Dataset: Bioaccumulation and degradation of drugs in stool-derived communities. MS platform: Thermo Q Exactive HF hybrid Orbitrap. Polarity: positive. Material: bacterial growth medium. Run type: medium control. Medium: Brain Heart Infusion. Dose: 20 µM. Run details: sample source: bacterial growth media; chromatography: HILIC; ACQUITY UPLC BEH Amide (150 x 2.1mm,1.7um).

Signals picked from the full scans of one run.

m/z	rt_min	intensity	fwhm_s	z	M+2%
199.0715	2.27	1.2e6	3	-	-
601.3337	2.27	9.9e5	1	-	-
235.1440	2.27	9.5e5	2	-	-
213.1597	2.27	8.1e5	2	-	-
86.0605	2.27	7.7e5	4	-	-
201.1235	2.27	7.2e5	2	-	-
211.1443	2.27	6.2e5	4	-	-
185.1650	2.27	3.5e5	5	-	-
112.8960	2.28	4.1e6	4	-	-
499.1990	2.28	3.8e6	3	1	-
84.0812	2.28	2.4e6	2	-	-
269.1261	2.28	1.7e6	2	-	-
477.2380	2.28	1.5e6	3	-	-
301.0951	2.28	1.4e6	5	-	-
215.1391	2.28	1.2e6	1	-	-
96.3098	2.28	1.1e6	2	-	-
96.3117	2.28	9.2e5	2	-	-
189.1134	2.28	6.6e5	2	-	-
568.2536	2.28	6.6e5	1	-	-
86.9090	2.28	6.2e5	2	-	-
288.1558	2.28	6.2e5	3	-	-
146.0602	2.28	4.1e6	2	-	-
159.0918	2.28	2.5e6	2	-	-
132.0804	2.28	2.3e6	4	-	-
553.3350	2.28	2.2e6	6	-	-
166.6880	2.28	1.8e6	2	-	-
145.1084	2.28	1.6e6	3	-	-
206.0947	2.28	1.4e6	2	-	-
409.1874	2.28	1.3e6	1	-	-
93.0703	2.28	1.3e6	2	-	-
119.0687	2.28	1.1e6	2	-	-
515.1937	2.28	1.0e6	2	-	-
170.0600	2.28	8.4e5	1	-	-
210.1286	2.29	3.7e6	2	-	-
91.0546	2.29	2.8e6	2	-	-
484.0446	2.29	2.7e6	2	-	-
144.0809	2.29	2.6e6	3	-	-
190.0862	2.29	1.6e6	2	-	-
121.0780	2.29	1.4e6	2	-	-
207.1129	2.29	1.3e6	3	-	-
315.1818	2.29	1.3e6	2	-	-
77.0393	2.29	1.2e6	1	-	-
302.5187	2.29	6.8e5	4	-	-
121.0650	2.29	6.7e5	2	-	-
537.1547	2.29	6.5e5	2	-	-
117.0578	2.29	5.5e5	1	-	-
130.0652	2.30	3.9e6	2	-	-
282.0488	2.30	3.4e6	3	-	-
457.1966	2.30	2.5e6	2	-	-
114.8930	2.30	1.5e6	3	-	-
315.9308	2.30	1.3e6	2	-	-
353.1378	2.30	1.3e6	2	-	-
105.0702	2.30	8.7e5	2	-	-
240.1456	2.30	8.4e5	2	-	-
364.9704	2.30	7.8e5	2	-	-
60.4990	2.30	7.7e5	2	-	-
528.9946	2.30	2.9e6	2	-	-
252.0458	2.30	2.1e6	3	-	-
591.2905	2.30	1.5e6	6	-	-
404.1351	2.30	1.4e6	4	-	-
545.1181	2.30	1.4e6	2	-	-
244.0929	2.30	1.2e6	2	-	-
112.0509	2.30	1.1e6	2	-	-
201.0889	2.30	1.1e6	4	-	-
327.9578	2.30	1.1e6	2	-	-
394.2087	2.30	8.7e5	3	-	-
602.3665	2.30	8.0e5	2	-	-
79.9902	2.30	7.4e5	3	-	-
409.9209	2.31	4.1e6	2	-	-
131.1181	2.31	3.9e6	3	-	-
206.8860	2.31	3.4e6	2	-	-
124.9229	2.31	2.2e6	2	-	-
399.2603	2.31	2.1e6	7	-	-
100.0761	2.31	1.9e6	2	-	-
471.2011	2.31	1.7e6	3	-	-
302.1500	2.31	1.5e6	3	-	-
331.1170	2.31	1.3e6	2	-	-
117.1024	2.31	1.1e6	2	-	-
378.1195	2.31	6.8e5	2	-	-
132.5283	2.32	2.6e6	2	-	-
131.6779	2.32	2.3e6	2	-	-
433.2447	2.32	2.1e6	3	1	-
293.9734	2.32	1.7e6	2	-	-
292.8455	2.32	1.5e6	2	-	-
114.0916	2.32	1.4e6	5	-	-
437.2163	2.32	1.4e6	4	-	-
375.9365	2.32	4.3e6	2	-	-
173.1287	2.32	3.0e6	2	-	-
427.2191	2.32	1.7e6	3	-	-
459.8981	2.32	1.7e6	2	-	-
465.1752	2.32	1.4e6	2	-	-
345.1844	2.32	1.4e6	3	-	-
249.1269	2.32	1.2e6	2	-	-
377.9348	2.32	1.1e6	2	-	-
75.0323	2.32	6.6e5	4	-	-
365.1931	2.32	5.3e5	3	-	-
461.0259	2.33	1.5e6	2	-	-
403.1490	2.33	8.2e5	2	-	-
265.1120	2.33	4.2e6	3	-	-
524.3081	2.33	2.1e6	3	-	-
